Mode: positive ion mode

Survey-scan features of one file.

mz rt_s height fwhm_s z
464.748 636 4.6e4 2 2
371.265 636 4.4e4 2 2
752.557 636 4.1e4 2 -
391.777 636 4.0e4 2 2
770.608 636 3.3e4 2 1
321.209 636 3.2e4 2 1
184.072 636 2.8e4 2 -
386.761 636 2.7e4 2 2
362.237 636 2.7e4 3 1
392.780 636 2.6e4 1 -
731.602 636 2.3e4 2 -
404.785 636 2.1e4 2 2
477.759 636 2.0e4 2 1
717.589 636 2.0e4 2 -
732.592 636 1.7e4 2 -
143.980 636 1.7e4 2 -
425.787 636 1.6e4 2 -
405.785 636 1.5e4 2 2
838.629 636 1.5e4 2 -
395.758 636 1.4e4 2 2
605.551 636 1.3e4 3 1
398.765 636 1.3e4 2 2
490.811 636 1.3e4 2 -
382.751 636 1.2e4 2 -
401.768 636 1.2e4 2 -
742.530 636 1.2e4 2 -
319.193 636 1.2e4 2 -
339.220 636 1.1e4 2 -
473.736 636 1.1e4 2 -
822.635 636 1.1e4 2 1
331.844 636 1.1e4 2 -
752.056 636 1.0e4 1 -
360.849 636 1.0e4 2 -
336.219 636 9.9e3 2 -
406.790 636 9.8e3 2 -
425.310 636 9.3e3 2 -
778.551 636 8.5e3 1 -
369.742 636 8.3e3 2 -
719.584 636 7.6e3 1 -
702.537 636 7.6e3 2 -
398.340 636 7.4e3 2 -
346.259 636 7.4e3 2 -
773.057 636 6.7e3 2 -
407.263 636 5.4e3 2 -
730.581 636 5.3e3 2 -
173.929 636 5.2e3 8 -
295.169 636 5.2e3 3 -
316.911 636 5.0e3 2 -
802.056 636 5.0e3 2 -
424.774 636 4.6e3 2 -
286.896 636 4.4e3 2 -
247.891 637 3.0e4 2 -
603.535 637 2.4e4 3 1
100.956 637 2.2e4 3 -
347.817 637 2.0e4 7 -
577.520 637 1.9e4 3 1
242.913 637 1.7e4 3 -
472.735 637 1.6e4 2 2
700.529 637 1.6e4 2 1
408.769 637 1.5e4 2 2
627.533 637 1.5e4 3 1
167.986 637 1.2e4 3 -
420.766 637 1.1e4 2 2
601.521 637 9.3e3 2 -
265.900 637 9.3e3 6 -
481.232 637 8.0e3 2 -
548.407 637 7.8e3 2 -
463.259 637 7.6e3 3 2
575.504 637 7.4e3 3 -
435.306 637 7.2e3 2 2
485.741 637 6.7e3 2 2
335.163 637 5.8e3 2 -
390.747 637 5.7e3 2 -
343.286 637 5.0e3 2 -
537.714 637 5.0e3 1 -
599.504 637 4.7e3 3 -
287.889 637 3.6e4 2 -
407.757 637 3.2e4 2 2
369.351 637 2.0e4 4 -
248.900 637 1.6e4 2 -
434.304 637 9.7e3 2 -
380.259 637 9.4e3 3 -
223.990 637 7.9e3 5 -
135.992 637 5.8e3 4 -
379.252 637 4.7e3 2 -
629.547 637 4.6e3 3 -
163.989 637 4.1e4 2 -
165.986 637 4.0e4 4 -
124.956 637 1.7e4 5 -
299.887 637 9.7e3 3 -
337.185 637 8.5e3 2 -
155.974 637 5.7e3 3 -
124.958 638 1.7e4 3 -
945.406 638 9.4e3 1 -
99.512 638 9.4e3 6 -
943.410 638 9.0e3 1 -
955.441 638 7.8e3 1 -
277.856 638 6.6e3 3 -
117.958 638 4.9e3 6 -
971.428 638 4.4e3 2 -
241.884 638 3.6e4 3 -
225.911 638 1.8e4 3 -
126.970 638 1.5e4 4 -
91.504 638 1.1e4 5 -
261.891 638 9.5e3 2 -
127.967 638 8.1e3 6 -
129.952 638 7.9e3 36 -
108.961 638 7.2e3 6 -
176.952 638 6.2e3 1 -
243.922 638 5.5e3 3 -
197.915 638 5.3e3 3 -
184.985 638 4.9e3 8 -
131.928 638 3.6e4 3 -
90.507 638 2.8e4 5 -
174.954 638 2.8e4 3 -
111.983 638 2.2e4 10 -
133.927 638 1.5e4 3 -
303.884 638 1.0e4 8 -
254.915 638 7.6e3 3 -
238.943 638 7.5e3 3 -
156.985 638 6.4e3 6 -
149.081 638 6.1e3 8 -
237.862 638 5.8e3 2 -
201.974 638 4.9e3 3 -
279.859 638 4.8e3 3 -
294.861 638 4.5e3 4 -
69.994 638 4.4e3 4 -
169.977 639 4.4e4 16 -
142.976 639 3.4e4 10 -
258.887 639 1.8e4 18 -
184.002 639 1.5e4 12 -
98.512 639 1.2e4 13 -
125.082 639 1.1e4 6 -
186.955 639 9.2e3 7 -
90.008 639 6.2e3 3 -
136.462 639 5.8e3 7 -
296.859 639 4.4e3 4 -
68.993 639 1.6e4 6 -
276.895 639 1.3e4 30 -
118.064 639 1.1e4 11 -
278.891 640 1.0e4 3 -
61.008 640 9.2e3 8 -
149.956 640 7.6e3 8 -
81.521 640 2.7e4 9 -
275.888 641 1.7e4 9 -
392.815 641 1.2e4 8 -
176.971 641 6.8e3 22 -
156.040 641 6.3e3 8 -
112.956 641 2.2e4 14 -
237.907 642 5.9e3 8 -
273.955 642 6.3e3 5 -
244.946 642 5.9e3 12 -
219.899 642 2.7e4 10 -
260.925 642 2.2e4 12 -
273.951 642 6.3e3 8 -
82.014 642 6.2e3 16 -
167.012 642 2.2e4 18 -
171.992 642 1.5e4 22 -
123.040 642 1.4e4 16 -
297.875 642 7.5e3 14 -
191.939 642 5.4e3 40 -
148.976 644 6.4e3 16 -
208.943 644 2.6e4 15 -
167.549 645 4.5e3 12 -
236.939 645 1.0e4 12 -
272.933 646 6.1e3 9 -
302.926 648 6.3e3 21 -
218.974 650 1.1e4 28 -
261.898 650 4.3e3 17 -
273.951 653 6.7e3 5 -
236.939 653 8.1e3 8 -
318.898 654 7.4e3 25 -
273.948 655 6.6e3 4 -
334.870 655 5.7e3 25 -
259.895 656 7.9e3 17 -
145.955 657 4.7e3 32 -
111.969 658 1.1e4 23 -
219.899 658 6.0e3 2 -
234.946 658 5.7e3 6 -
273.951 658 7.5e3 5 -
316.055 660 2.5e4 1 -
88.953 660 1.9e4 2 -
77.039 660 7.6e3 1 -
350.835 660 7.1e3 2 -
88.022 660 7.0e3 2 -
368.847 660 6.0e3 2 -
229.143 660 4.6e3 3 -
182.985 660 4.9e4 28 -
234.949 660 5.4e3 2 -
307.904 660 5.2e3 62 -
323.878 661 4.8e3 33 -
142.972 663 1.1e4 3 -
200.995 664 1.1e4 38 -
234.946 664 6.3e3 7 -
259.892 665 6.4e3 3 -
305.900 665 4.4e3 34 -
259.895 666 5.7e3 18 -
195.959 666 4.6e3 14 -
298.040 667 5.2e3 5 -
236.939 671 7.3e3 24 -
195.962 672 4.5e3 2 -
142.963 675 9.4e3 2 -
195.958 676 4.5e3 18 -
142.972 676 9.0e3 1 -
173.000 682 8.1e3 14 -
273.951 682 1.1e4 30 -
273.955 686 1.0e4 4 -
88.953 690 2.2e4 2 -
77.039 690 1.5e4 1 -
88.022 690 9.1e3 2 -
100.112 690 6.8e3 1 -
368.843 690 5.5e3 2 -
273.955 694 1.1e4 4 -
236.073 702 3.3e4 5 -
273.955 702 1.2e4 4 -
236.939 705 5.8e3 13 -
273.955 707 1.1e4 4 -
273.951 711 1.1e4 6 -
257.979 714 5.0e3 9 -
257.975 716 4.9e3 3 -
